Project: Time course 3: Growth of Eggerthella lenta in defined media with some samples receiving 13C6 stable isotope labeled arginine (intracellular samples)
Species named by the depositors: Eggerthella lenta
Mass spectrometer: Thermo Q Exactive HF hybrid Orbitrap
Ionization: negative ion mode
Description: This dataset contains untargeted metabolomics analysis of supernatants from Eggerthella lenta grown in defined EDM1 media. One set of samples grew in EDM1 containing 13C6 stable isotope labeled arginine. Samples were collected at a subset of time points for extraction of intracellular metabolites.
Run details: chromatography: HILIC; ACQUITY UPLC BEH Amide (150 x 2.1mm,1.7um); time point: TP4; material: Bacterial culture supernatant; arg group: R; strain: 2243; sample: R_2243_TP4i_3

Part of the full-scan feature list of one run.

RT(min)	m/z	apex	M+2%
1.50	267.0472	3.6e4	-
1.50	161.8847	3.1e4	-
1.50	190.9205	2.4e4	-
1.50	231.9212	1.6e4	-
1.50	242.8878	1.2e4	-
1.50	145.8622	1.2e4	-
1.52	182.0460	8.2e4	-
1.52	205.0355	6.2e4	-
1.52	268.0312	3.4e4	-
1.52	319.0284	3.3e4	-
1.52	91.0001	2.1e4	-
1.52	143.9520	1.6e4	-
1.52	246.8643	1.4e4	-
1.52	277.8769	1.4e4	-
1.53	241.0124	1.5e4	-
1.54	137.0245	1.4e5	-
1.54	216.9806	3.5e4	-
1.54	95.0252	2.9e4	-
1.54	340.8547	2.3e4	-
1.55	145.0871	6.0e4	-
1.55	188.8617	3.2e4	-
1.55	185.0821	3.0e4	-
1.55	221.9029	3.0e4	-
1.55	190.9182	2.6e4	-
1.55	217.8656	2.4e4	-
1.55	482.7899	2.1e4	-
1.55	351.8678	2.1e4	-
1.55	190.8587	1.9e4	-
1.55	74.0248	1.3e4	-
1.55	93.0346	1.3e4	-
1.55	486.7670	1.2e4	-
1.56	160.8420	1.8e5	-
1.56	180.8997	1.0e5	-
1.56	98.9492	5.2e4	-
1.56	146.9062	3.1e4	-
1.56	187.0250	2.2e4	-
1.56	261.8925	2.1e4	-
1.56	231.9182	2.0e4	-
1.56	376.8128	1.7e4	-
1.56	84.0092	1.6e4	-
1.56	342.8539	1.2e4	-
1.57	97.0660	1.4e5	-
1.57	101.0245	5.4e4	-
1.57	265.8511	4.9e4	-
1.57	326.8303	2.2e4	-
1.57	207.8370	1.6e4	-
1.59	267.8482	3.7e4	-
1.59	498.7846	1.6e4	-
1.59	101.9520	1.5e4	-
1.59	99.0453	1.4e4	-
1.59	101.9411	1.3e4	-
1.61	136.9098	5.3e4	-
1.61	91.0191	5.0e4	-
1.61	90.9873	4.4e4	-
1.61	328.2319	4.2e4	-
1.61	61.9790	4.0e4	-
1.61	138.8602	3.6e4	-
1.61	190.9387	2.5e4	-
1.61	350.8684	2.4e4	-
1.61	181.9919	2.4e4	-
1.61	231.9454	2.0e4	-
1.61	523.3131	1.9e4	-
1.61	200.0389	1.9e4	-
1.61	146.9452	1.6e4	-
1.61	332.0443	1.5e4	-
1.61	167.9318	1.4e4	-
1.61	229.1084	1.4e4	-
1.63	115.0765	7.5e4	-
1.63	84.9513	3.8e4	-
1.63	146.9699	3.2e4	-
1.63	126.8810	3.1e4	-
1.63	221.8425	2.7e4	-
1.63	87.9254	2.7e4	-
1.63	100.9610	1.7e4	-
1.63	188.8878	1.6e4	-
1.63	184.8899	1.6e4	-
1.63	201.0770	1.5e4	-
1.63	245.1409	1.5e4	-
1.63	171.0776	1.4e4	-
1.63	390.8378	1.3e4	-
1.64	82.9542	1.0e5	-
1.64	231.9980	3.1e4	-
1.64	83.0252	2.6e4	-
1.64	139.0071	1.3e4	-
1.64	183.0334	1.2e4	-
1.65	138.9069	2.0e4	-
1.65	85.0296	1.9e4	-
1.65	227.8946	1.7e4	-
1.65	146.9452	1.5e4	-
1.65	155.0463	1.4e4	-
1.66	129.0194	1.4e5	-
1.66	277.0019	2.0e4	-
1.67	230.9962	7.0e4	-
1.67	90.9879	5.0e4	-
1.67	190.8808	3.7e4	-
1.67	146.9059	2.9e4	-
1.67	231.8691	2.4e4	-
1.67	199.0589	2.3e4	-
1.67	71.0139	1.8e4	-
1.67	91.0069	1.8e4	-
1.67	335.8623	1.7e4	-
1.67	187.8136	1.6e4	-
1.67	220.9675	1.5e4	-
1.67	300.2005	1.4e4	-
1.69	115.0037	1.5e5	-
1.69	184.0616	8.1e4	-
1.69	213.9942	2.0e4	-
1.70	198.1137	2.6e4	-
1.70	283.9632	2.2e4	-
1.70	263.8897	1.8e4	-
1.70	270.9429	1.4e4	-
1.70	247.9864	1.2e4	-
1.71	339.8386	6.3e4	-
1.71	190.9248	5.7e4	-
1.71	231.9268	5.0e4	-
1.71	189.1134	4.9e4	-
1.71	197.0491	4.6e4	-
1.71	131.0988	2.6e4	-
1.71	310.9824	2.6e4	-
1.71	196.9219	2.2e4	-
1.71	271.9998	2.0e4	-
1.71	181.0177	1.5e4	-
1.71	223.9003	1.4e4	-
1.72	141.8681	1.1e5	-
1.72	199.8869	5.5e4	-
1.72	264.9444	2.8e4	-
1.72	231.8648	2.3e4	-
1.72	255.0910	1.7e4	-
1.72	305.9475	1.5e4	-
1.72	376.9269	1.3e4	-
1.73	93.0457	1.4e5	-
1.73	171.0663	2.3e4	-
1.73	187.8888	1.8e4	-
1.74	137.0047	6.2e4	-
1.74	178.0510	1.7e4	-
1.74	408.8238	1.5e4	-
1.76	404.8466	1.4e4	-
1.76	467.8031	1.4e4	-
1.77	200.0313	7.3e4	-
1.77	144.0455	6.8e4	-
1.77	124.9914	6.7e4	-
1.77	138.0328	6.5e4	-
1.77	234.9343	5.3e4	-
1.77	153.9000	5.2e4	-
1.77	251.0288	4.5e4	-
1.77	123.9020	3.2e4	-
1.77	236.9303	2.9e4	-
1.77	229.8744	2.7e4	-
1.77	131.0907	2.0e4	-
1.77	212.0864	1.7e4	-
1.77	540.3032	1.4e4	-
1.77	131.0445	1.3e4	-
1.78	91.0302	1.5e4	-
1.78	248.8874	1.4e4	-
1.78	297.8275	1.3e4	-
1.79	173.0820	1.1e5	-
1.79	187.9086	1.6e4	-
1.81	103.0402	8.0e4	-
1.81	185.8658	8.0e4	-
1.81	91.0194	5.7e4	-
1.81	182.8966	3.8e4	-
1.81	185.0279	3.3e4	-
1.81	246.1138	2.9e4	-
1.81	172.8679	2.9e4	-
1.81	179.0562	2.9e4	-
1.81	317.8305	2.6e4	-
1.81	190.8886	2.5e4	-
1.81	203.1038	2.2e4	-
1.81	100.9462	2.1e4	-
1.81	102.9335	1.8e4	-
1.81	484.7911	1.6e4	-
1.82	197.8899	1.7e5	-
1.82	386.8416	7.4e4	-
1.82	164.0354	1.4e4	-
1.82	185.0933	1.2e4	-
1.83	340.8363	3.3e4	-
1.83	276.0178	1.4e4	-
1.84	146.9413	3.0e4	-
1.84	175.0977	1.5e4	-
1.86	285.9088	3.5e4	-
1.86	325.8625	2.4e4	-
1.86	258.1535	1.2e4	-
1.87	85.9997	6.7e4	-
1.87	170.8709	4.3e4	-
1.87	199.0071	4.3e4	-
1.87	89.0052	2.6e4	-
1.87	335.8914	2.3e4	-
1.88	143.8651	7.2e4	-
1.88	112.9900	1.9e4	-
1.88	509.2972	1.4e4	-
1.89	185.0821	4.0e4	-
1.89	264.9807	3.8e4	-
1.89	147.0452	3.2e4	-
1.89	207.0123	1.8e4	-
1.89	305.9842	1.5e4	-
1.89	216.9806	1.2e4	-
1.89	101.9410	1.2e4	-
1.90	162.8392	1.7e5	-
1.90	164.8361	5.6e4	-
1.90	124.9550	2.3e4	-
1.90	317.9477	1.5e4	-
1.90	192.9109	1.4e4	-
1.90	125.8732	1.4e4	-
1.92	140.9862	5.4e4	-
1.92	113.0245	5.3e4	-
1.92	211.0283	3.9e4	-
1.92	403.8318	1.8e4	-
1.93	146.9453	1.4e4	-
1.94	244.1377	2.0e5	5
1.94	191.8552	1.2e5	-
1.94	315.8335	3.7e4	-
1.94	165.0226	3.6e4	-
1.94	326.0368	2.2e4	-
1.94	390.0686	2.1e4	-
1.94	356.8291	1.9e4	-
1.94	131.0350	1.7e4	-
1.94	119.9470	1.4e4	-
1.95	225.8975	4.3e4	-
1.95	217.1081	4.1e4	-
1.95	190.8816	3.6e4	-
1.95	275.8800	3.1e4	-
1.95	146.9069	2.7e4	-
1.95	191.0005	2.0e4	-
1.95	92.9200	1.5e4	-
1.95	119.0503	1.4e4	-
1.98	112.9716	1.5e4	-
1.98	308.0965	1.3e4	-
1.99	259.8164	3.2e4	-
2.00	103.9201	6.2e4	-
2.00	87.9254	2.5e4	-
2.01	124.8911	4.8e4	-
2.01	294.8966	2.8e4	-
2.01	212.0161	2.4e4	-
2.01	165.0013	1.4e4	-
2.03	244.9753	2.0e4	-
2.03	290.9012	1.8e4	-
2.04	122.8941	1.6e5	-
2.04	282.8412	5.3e4	-
2.04	243.9665	5.3e4	-
2.04	247.8992	4.6e4	-
2.04	224.8272	4.5e4	-
2.04	222.8302	4.0e4	-
2.04	242.9619	3.6e4	-
2.04	292.8702	2.4e4	-
2.04	245.9672	2.3e4	-
2.04	230.1220	2.2e4	-
2.04	216.9350	1.9e4	-
2.04	235.9193	1.6e4	-
2.04	199.8051	1.6e4	-
2.04	185.8960	1.3e4	-
2.04	364.8622	1.3e4	-
2.05	159.8869	5.6e4	-
2.05	370.8394	5.1e4	-
2.05	166.8917	4.2e4	-
2.05	163.9136	3.5e4	-
2.05	211.9215	2.8e4	-
2.05	333.9000	2.8e4	-
2.05	184.9149	2.2e4	-
2.05	195.9582	2.1e4	-
2.05	102.9336	1.8e4	-
2.05	147.9179	1.7e4	-
2.06	163.9289	1.8e5	-
2.06	383.8477	7.4e4	-
2.06	269.9070	6.8e4	-
2.06	311.8574	4.3e4	-
2.06	273.8838	4.1e4	-
2.06	194.9059	2.9e4	-
2.06	245.8240	2.7e4	-
2.06	250.9201	2.5e4	-
2.06	61.4742	2.4e4	-
2.06	101.9250	2.4e4	-
2.06	165.9292	2.0e4	-
2.06	188.9041	1.9e4	-
2.06	367.8582	1.6e4	-
2.06	370.8524	1.6e4	-
2.07	252.9163	9.5e4	-
2.07	276.8680	9.2e4	-
2.07	162.9400	6.7e4	-
2.07	209.9189	6.5e4	-
2.07	228.9045	6.3e4	-
2.07	286.8971	6.3e4	-
2.07	259.8776	5.4e4	-
2.07	129.9758	4.8e4	-
2.07	316.9095	4.1e4	-
2.07	205.9234	3.8e4	-
2.07	214.8681	3.7e4	-
2.07	319.8892	3.6e4	-
2.07	232.8591	3.4e4	-
2.07	211.9148	3.3e4	-
2.07	183.8982	3.1e4	-
2.07	315.9306	3.1e4	-
2.07	237.8864	3.0e4	-
2.07	101.0245	2.9e4	-
2.07	134.8947	2.7e4	-
2.07	178.9160	2.6e4	-
2.07	278.8648	2.5e4	-
2.07	365.8497	2.4e4	-
2.07	206.9221	2.3e4	-
2.07	98.9393	2.1e4	-
2.07	135.9187	1.8e4	-
2.08	292.8965	2.0e5	-
2.08	336.8794	1.9e5	-
2.08	193.9108	1.7e5	-
2.08	226.9092	1.4e5	-
2.08	309.8603	1.2e5	-
2.08	161.9137	9.5e4	-
2.08	265.9122	7.8e4	-
2.08	180.9191	7.6e4	-
2.08	249.8489	7.1e4	-
2.08	180.0337	6.7e4	-
2.08	251.8461	5.7e4	-
2.08	60.9752	5.5e4	-
2.08	231.9431	5.5e4	-
2.08	204.9322	5.5e4	-
2.08	216.8835	5.2e4	-
2.08	303.8872	5.0e4	-
2.08	222.9136	5.0e4	-
2.08	379.8660	4.9e4	-
2.08	182.9194	4.6e4	-
2.08	60.9762	4.5e4	-
2.08	62.9854	4.4e4	-
2.08	158.0281	4.4e4	-
2.08	385.8483	4.3e4	-
2.08	218.0493	4.2e4	-
2.08	368.8580	4.0e4	-
2.08	202.9291	3.8e4	-
2.08	186.9058	3.7e4	-
2.08	284.8384	3.7e4	-
2.08	165.0405	3.0e4	-
2.08	246.9277	3.0e4	-
2.08	124.9840	2.6e4	-
2.08	216.8719	2.3e4	-
2.08	382.8396	2.2e4	-
2.08	216.8187	2.2e4	-
2.08	255.9898	2.1e4	-
2.08	61.4750	2.1e4	-
2.08	250.8923	1.9e4	-
2.08	114.0383	1.9e4	-
2.08	343.8369	1.8e4	-
2.08	387.8439	1.7e4	-
2.08	235.9333	1.3e4	-
2.09	341.8365	6.3e4	-
2.09	249.9221	5.6e4	-
2.09	91.0056	4.5e4	-
2.09	104.9281	3.9e4	-
2.09	218.8814	2.3e4	-
2.09	358.8269	2.2e4	-
2.09	221.8745	2.1e4	-
2.09	384.8479	1.8e4	-
2.09	119.9237	1.7e4	-
2.11	217.8780	4.2e4	-
2.11	214.9409	4.0e4	-
2.11	234.8562	2.1e4	-
2.12	241.9262	4.1e4	-
2.12	212.1299	2.5e4	-
2.12	213.0735	1.7e4	-
2.12	248.9296	1.4e4	-
2.12	118.0047	1.4e4	-
2.12	142.9290	1.4e4	-
2.13	61.9797	1.3e5	-
2.13	288.9132	1.7e4	-
2.14	353.8494	3.9e4	-
2.14	214.8924	3.5e4	-
2.14	246.8643	3.4e4	-
2.14	214.8705	3.4e4	-
2.14	218.8763	2.7e4	-
2.14	219.9302	2.0e4	-
2.14	292.8707	1.9e4	-
2.14	326.8466	1.5e4	-
2.14	216.9383	1.4e4	-
2.15	170.8841	1.7e5	-
2.15	186.8977	1.3e5	-
2.15	366.8575	8.9e4	-
2.15	214.9359	5.8e4	-
2.15	188.8948	4.5e4	-
2.15	324.8463	4.2e4	-
2.15	215.8687	4.1e4	-
2.15	204.0667	3.4e4	-
2.15	355.8512	2.7e4	-
2.15	372.8399	2.7e4	-
2.15	263.9197	2.4e4	-
2.15	145.0700	1.7e4	-
2.15	364.8626	1.4e4	-
2.15	132.0747	1.3e4	-
2.15	187.9290	1.3e4	-
2.16	213.8835	4.7e4	-
2.16	191.9285	3.0e4	-
2.16	223.9117	2.1e4	-
2.19	231.9985	1.9e4	-
2.20	91.0067	1.7e4	-
2.21	403.8320	2.5e4	-
2.21	187.8127	1.8e4	-
2.21	173.0820	1.6e4	-
2.21	147.0300	1.3e4	-
2.21	216.1066	1.3e4	-
2.21	157.8721	1.2e4	-
2.22	245.0668	1.2e4	-
2.23	112.0405	1.4e4	-
2.25	343.0220	3.7e4	-
2.26	187.9076	1.5e4	-
